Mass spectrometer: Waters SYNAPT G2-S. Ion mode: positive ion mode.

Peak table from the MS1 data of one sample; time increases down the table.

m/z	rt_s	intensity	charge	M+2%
295.153	571	2.9e2	-	-
175.034	571	2.6e2	-	-
178.134	571	2.6e2	-	-
336.839	571	2.6e2	-	-
203.067	571	2.4e2	-	-
301.075	574	1.4e3	-	-
179.064	574	1.2e3	-	-
430.913	574	1.1e3	-	-
233.078	574	8.2e2	-	-
420.885	574	6.7e2	-	-
106.951	574	5.4e2	-	-
375.215	574	4.6e2	-	-
241.180	574	4.2e2	-	-
137.072	574	3.6e2	-	-
457.292	574	3.4e2	-	-
153.066	574	3.4e2	-	-
135.092	574	3.0e2	-	-
177.114	574	3.0e2	-	-
304.300	574	3.0e2	-	-
271.114	574	2.4e2	-	-
182.896	574	2.3e2	-	-
269.138	574	2.0e2	-	-
126.079	574	2.0e2	-	-
144.983	578	1.3e3	-	-
171.100	578	1.1e3	-	-
166.084	578	1.1e3	-	-
174.128	578	9.6e2	-	-
157.084	578	6.4e2	-	-
224.030	578	6.0e2	-	-
121.040	578	3.9e2	-	-
229.105	578	3.7e2	-	-
277.177	578	3.7e2	-	-
844.737	578	3.5e2	-	-
376.313	578	3.2e2	-	-
166.109	578	3.1e2	-	-
134.072	578	3.0e2	-	-
269.210	578	2.9e2	-	-
122.072	578	2.7e2	-	-
184.980	578	2.5e2	-	-
191.130	578	2.3e2	-	-
